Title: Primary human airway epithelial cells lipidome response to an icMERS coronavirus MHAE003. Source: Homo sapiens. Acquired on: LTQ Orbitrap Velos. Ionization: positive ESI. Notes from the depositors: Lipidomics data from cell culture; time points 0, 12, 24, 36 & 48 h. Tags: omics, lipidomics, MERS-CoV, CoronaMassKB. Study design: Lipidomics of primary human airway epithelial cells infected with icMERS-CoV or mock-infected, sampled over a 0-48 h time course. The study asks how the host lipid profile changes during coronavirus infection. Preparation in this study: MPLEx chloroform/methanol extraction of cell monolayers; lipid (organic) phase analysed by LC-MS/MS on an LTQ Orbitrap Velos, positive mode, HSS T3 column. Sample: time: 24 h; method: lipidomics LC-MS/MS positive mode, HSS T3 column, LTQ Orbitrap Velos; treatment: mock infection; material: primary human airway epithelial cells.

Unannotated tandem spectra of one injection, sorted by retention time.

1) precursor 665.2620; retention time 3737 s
**big peaks (> 20 %)** 608.5851 609.5769 646.8182 647.8311
**mid-size peaks (5–20 %)** 300.3514 424.5193 552.5042 617.8676 628.8362 629.8583

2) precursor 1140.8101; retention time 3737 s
**big peaks (> 20 %)** 539.9026 554.6394 556.4595 566.5461 701.9380 901.1091 912.8221 1029.2505 1123.3148 1123.9851

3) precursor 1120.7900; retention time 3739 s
**big peaks (> 20 %)** 264.2686 265.2719
**mid-size peaks (5–20 %)** 252.2684 253.2718 266.2748 282.2791 283.2822 616.6334 633.6373 634.6399

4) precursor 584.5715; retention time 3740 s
**big peaks (> 20 %)** 566.7954 567.7087
**mid-size peaks (5–20 %)** 247.2870 454.6776 524.7422 527.5822 528.6006 565.7935
**small peaks (≤ 5 %)** 468.7171 548.8084

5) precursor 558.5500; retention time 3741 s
**big peaks (> 20 %)** 110.0601 236.2008 264.2686 432.3837
**mid-size peaks (5–20 %)** 236.2370
**small peaks (≤ 5 %)** 95.0857 109.1013 292.2997

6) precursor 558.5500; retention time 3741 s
**big peaks (> 20 %)** 236.2977
**mid-size peaks (5–20 %)** 265.0416 433.4529 539.7359 540.6816 541.5912
**small peaks (≤ 5 %)** 237.1534 247.3079 500.7882 502.6079

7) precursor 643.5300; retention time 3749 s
**big peaks (> 20 %)** 624.9068 625.8918
**mid-size peaks (5–20 %)** 470.6896 483.7079 484.7123 498.7372 512.7726 526.8090 540.8322 587.7612

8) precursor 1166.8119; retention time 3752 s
**big peaks (> 20 %)** 582.4541 803.7542 805.0002 893.0217 907.0510 1055.3849 1086.1290 1129.3131 1149.2162 1150.5071

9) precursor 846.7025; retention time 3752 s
**big peaks (> 20 %)** 184.0730 661.6092
**mid-size peaks (5–20 %)** 185.0766 186.0776
**small peaks (≤ 5 %)** 104.1062 135.1175 146.9829 184.0986 663.5623 787.5686

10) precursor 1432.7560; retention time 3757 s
**big peaks (> 20 %)** 731.0798 751.8585 791.9924 977.9675 1166.6689 1173.1046 1215.2075 1231.1677 1377.1942 1414.2561

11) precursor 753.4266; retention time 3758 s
**big peaks (> 20 %)** 390.4412 391.4318 628.8234 629.8170 709.7556 710.7889 734.9507 735.8754
**mid-size peaks (5–20 %)** 696.8296 697.8900

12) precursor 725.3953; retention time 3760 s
**big peaks (> 20 %)** 351.4114 708.5277
**mid-size peaks (5–20 %)** 340.0631 707.7880
**small peaks (≤ 5 %)** 237.2806 352.2730 706.5176

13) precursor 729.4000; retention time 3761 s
**big peaks (> 20 %)** 339.4070 364.4325 391.4476 392.3783 710.8608 711.8655 712.6602
**mid-size peaks (5–20 %)** 342.1514 587.8171 612.8917

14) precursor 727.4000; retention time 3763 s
**big peaks (> 20 %)** 342.1829 709.5349 710.5481
**mid-size peaks (5–20 %)** 340.1086 341.1854
**small peaks (≤ 5 %)** 235.2853 491.1729 669.9033 707.5796 711.3967

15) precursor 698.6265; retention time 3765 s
**big peaks (> 20 %)** 311.2941 312.2972 313.3004 642.5124
**mid-size peaks (5–20 %)** 586.4117
**small peaks (≤ 5 %)** 95.0857 106.9231 121.1010 335.2562 641.5090

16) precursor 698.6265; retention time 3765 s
**big peaks (> 20 %)** 313.3404 364.2442 439.4471 567.7576 641.7504 642.6741 663.7366 679.9814 680.8487 681.7339

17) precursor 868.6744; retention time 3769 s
**big peaks (> 20 %)** 184.1335 683.8221
**mid-size peaks (5–20 %)** 661.8306 781.8497 808.9824 809.8098 851.0681
**small peaks (≤ 5 %)** 208.0352 770.9304 850.1558

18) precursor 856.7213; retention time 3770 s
**big peaks (> 20 %)** 184.0731 673.6286 797.6226
**mid-size peaks (5–20 %)** 146.9817 672.6240 676.6630
**small peaks (≤ 5 %)** 391.3839 479.8616 525.2213 796.6281

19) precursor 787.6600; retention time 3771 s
**big peaks (> 20 %)** 184.1839 769.9934
**mid-size peaks (5–20 %)** 185.1949 625.9360
**small peaks (≤ 5 %)** 646.8295 749.9818

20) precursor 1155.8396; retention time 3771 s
**big peaks (> 20 %)** 536.5230 562.6631 569.6128 808.0613 995.5181 1024.6530 1120.1506 1122.3871 1137.3331 1138.3286

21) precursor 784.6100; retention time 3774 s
**big peaks (> 20 %)** 392.4726 393.4671 394.4432 643.8347 766.8721
**mid-size peaks (5–20 %)** 184.1808 724.7874 765.8956
**small peaks (≤ 5 %)** 483.5612 725.7853

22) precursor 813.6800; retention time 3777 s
**big peaks (> 20 %)** 184.1056 796.0447
**small peaks (≤ 5 %)** 628.8556 651.9011 753.8633 754.8665 795.2773

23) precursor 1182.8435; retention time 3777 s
**big peaks (> 20 %)** 548.6385 579.6052 622.6753 696.8884 973.1356 1005.3679 1021.0444 1139.2855 1149.5129 1151.3423

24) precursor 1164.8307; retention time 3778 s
**big peaks (> 20 %)** 368.6639 534.4917 661.0438 678.3451 679.0120 841.0951 1002.2402 1003.1715
**mid-size peaks (5–20 %)** 1107.2014 1147.3535

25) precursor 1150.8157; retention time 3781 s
**big peaks (> 20 %)** 501.5806 548.0332 548.7832 549.7072 550.6848 662.9086 858.0592 989.2571 1119.2446 1133.2499

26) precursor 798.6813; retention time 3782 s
**big peaks (> 20 %)** 184.1316 657.8131 780.9193
**mid-size peaks (5–20 %)** 459.4979 618.8013 739.8131
**small peaks (≤ 5 %)** 636.9821 674.8376 738.8767 781.8645

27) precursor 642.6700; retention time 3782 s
**big peaks (> 20 %)** 297.3343 353.3970 526.5459 540.5613 554.5779 568.5935 582.6098 596.6251 624.6563 642.6703

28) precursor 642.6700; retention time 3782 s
**big peaks (> 20 %)** 623.9152 624.8729
**mid-size peaks (5–20 %)** 525.7479 539.7657 553.7714 567.7991 568.8186 581.8363 582.8354 595.8293

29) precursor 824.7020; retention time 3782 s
**big peaks (> 20 %)** 184.0732 641.6026 765.5954
**mid-size peaks (5–20 %)** 146.9816 640.5989
**small peaks (≤ 5 %)** 124.9999 764.5952

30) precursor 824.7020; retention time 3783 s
**big peaks (> 20 %)** 765.8140
**mid-size peaks (5–20 %)** 184.0782 683.8446 764.8519 766.4891 806.9264
**small peaks (≤ 5 %)** 641.8903

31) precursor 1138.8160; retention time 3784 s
**big peaks (> 20 %)** 536.6033 559.5992 560.3753 629.7834 635.2582 652.8839 808.6953 898.3716 1103.1338 1121.3000

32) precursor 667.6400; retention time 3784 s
**big peaks (> 20 %)** 649.0326 649.8903
**mid-size peaks (5–20 %)** 611.7200 631.8966 650.5541
**small peaks (≤ 5 %)** 630.8774

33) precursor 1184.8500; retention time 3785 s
**big peaks (> 20 %)** 1023.0632 1024.0728 1167.3717
**mid-size peaks (5–20 %)** 582.5398 599.9031 697.1035 698.9244 1087.3320 1127.3086 1168.2473

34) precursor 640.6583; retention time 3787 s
**big peaks (> 20 %)** 264.2685 282.2791 296.3311 300.2896 352.3935 510.5241 580.6021 622.6042 640.6606
**mid-size peaks (5–20 %)** 594.6178

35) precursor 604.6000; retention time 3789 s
**big peaks (> 20 %)** 604.5952
**mid-size peaks (5–20 %)** 95.0856 97.1013 109.1012 256.2633 264.2685 266.2844 284.2947 586.5919
**small peaks (≤ 5 %)** 238.2526

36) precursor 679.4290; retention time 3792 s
**big peaks (> 20 %)** 567.4118 623.4869
**mid-size peaks (5–20 %)** 660.8533 661.8583
**small peaks (≤ 5 %)** 511.4065 622.2853 624.3043

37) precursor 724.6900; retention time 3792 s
**big peaks (> 20 %)** 666.9581 679.5342 706.8916
**mid-size peaks (5–20 %)** 364.3737 390.4149 623.5947 681.7483 689.9089 705.9404 707.7361

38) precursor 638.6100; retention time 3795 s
**big peaks (> 20 %)** 267.2679 281.2469 282.2509 283.2640 311.2948 323.3306 338.3133 396.3821 604.6380 620.6297

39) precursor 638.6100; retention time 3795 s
**big peaks (> 20 %)** 341.4136 620.8441
**mid-size peaks (5–20 %)** 281.3407 282.3087 283.3328 602.7632 603.8021 604.8414 619.8792 621.7328

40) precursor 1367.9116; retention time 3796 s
**big peaks (> 20 %)** 762.7284 794.6991 822.8159 850.9520 971.9667 1003.0656 1040.7340 1173.2325 1206.3042 1350.4755

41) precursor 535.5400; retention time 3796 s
**big peaks (> 20 %)** 517.7512
**mid-size peaks (5–20 %)** 475.6665 477.7774 493.6968 499.7647 503.6063 516.8691 518.9514
**small peaks (≤ 5 %)** 437.7160 485.7381

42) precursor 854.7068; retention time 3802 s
**big peaks (> 20 %)** 184.0733 671.6135
**mid-size peaks (5–20 %)** 125.0000 185.0770
**small peaks (≤ 5 %)** 146.9815 670.6028 795.6087

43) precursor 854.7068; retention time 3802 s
**big peaks (> 20 %)** 795.8531
**mid-size peaks (5–20 %)** 713.8716 794.9299 796.8546 837.0249 837.9645
**small peaks (≤ 5 %)** 184.1181 671.8113 767.9027 836.3234

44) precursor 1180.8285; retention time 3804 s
**big peaks (> 20 %)** 523.7894 544.6382 578.5375 648.8744 695.0286 990.0189 1085.0269 1088.2971 1145.1169 1163.3790

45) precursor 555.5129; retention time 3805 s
**big peaks (> 20 %)** 173.1774 201.1640 537.7184 538.6894
**mid-size peaks (5–20 %)** 201.7876 219.1422 499.6115 519.9525 520.7719 536.7638

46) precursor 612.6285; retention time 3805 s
**big peaks (> 20 %)** 594.8253
**mid-size peaks (5–20 %)** 355.2510 356.3490 357.2106 556.5988 576.7968 578.8707 595.7704
**small peaks (≤ 5 %)** 577.8416 593.8623

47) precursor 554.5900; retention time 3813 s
**big peaks (> 20 %)** 173.1075 201.1981 519.7441 535.7532 536.7288 537.7200
**mid-size peaks (5–20 %)** 201.9878 219.1852 479.5551 501.6868

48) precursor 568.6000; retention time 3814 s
**big peaks (> 20 %)** 568.6034
**mid-size peaks (5–20 %)** 267.2682 268.2716 282.2792 296.3309 300.2897 312.3261
**small peaks (≤ 5 %)** 269.2748 300.3259 550.6002

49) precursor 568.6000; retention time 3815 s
**big peaks (> 20 %)** 532.7944 549.7679 550.8267
**mid-size peaks (5–20 %)** 534.7971 551.7687

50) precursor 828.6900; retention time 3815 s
**big peaks (> 20 %)** 184.1357 687.8350 810.9728
**mid-size peaks (5–20 %)** 185.1105 643.8480 666.9532 810.3057 811.8561
**small peaks (≤ 5 %)** 768.8839 770.0142

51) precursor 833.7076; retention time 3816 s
**big peaks (> 20 %)** 184.0777 815.9889
**mid-size peaks (5–20 %)** 184.9807 648.7590
**small peaks (≤ 5 %)** 746.4329 773.9639 774.8690 790.8998 815.1393 817.0381

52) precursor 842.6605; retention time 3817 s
**big peaks (> 20 %)** 184.1253 658.8059
**mid-size peaks (5–20 %)** 185.1273 657.9072 825.9410
**small peaks (≤ 5 %)** 659.7991 783.9269 784.8690 785.8795 825.0181

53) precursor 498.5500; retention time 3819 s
**big peaks (> 20 %)** 479.8118
**mid-size peaks (5–20 %)** 480.8089

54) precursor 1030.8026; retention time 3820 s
**big peaks (> 20 %)** 430.6798 470.5762 629.8839 721.7063 723.7501 1012.5571 1013.2167
**mid-size peaks (5–20 %)** 749.7911 971.3680 999.1559

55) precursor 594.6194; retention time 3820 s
**big peaks (> 20 %)** 576.8878 577.8514
**mid-size peaks (5–20 %)** 240.2894 578.8352

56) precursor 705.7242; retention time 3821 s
**big peaks (> 20 %)** 184.1171 649.5651 686.9084 687.8776
**mid-size peaks (5–20 %)** 392.4553 564.7615 579.4775 645.8221 673.9308 688.8303

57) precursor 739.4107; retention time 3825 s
**big peaks (> 20 %)** 340.1651 722.3325
**mid-size peaks (5–20 %)** 606.7997 608.8734 683.8269 720.9681
**small peaks (≤ 5 %)** 619.9034 640.8424 641.8686 723.2548

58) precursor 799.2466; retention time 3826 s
**big peaks (> 20 %)** 184.1228 658.9797 659.9150 781.9019 782.9789
**mid-size peaks (5–20 %)** 184.9284 547.6964 740.9443 754.3143 763.9343

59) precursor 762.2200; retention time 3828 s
**big peaks (> 20 %)** 149.0446 184.0730 299.0614 301.0586 361.0254
**mid-size peaks (5–20 %)** 221.0838 283.0485 300.0616 357.0667 417.0342

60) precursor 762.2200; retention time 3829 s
**big peaks (> 20 %)** 184.1170 281.1424 282.2019 283.1583 431.2425 432.2514 433.2883 505.2727 506.2964 507.2330
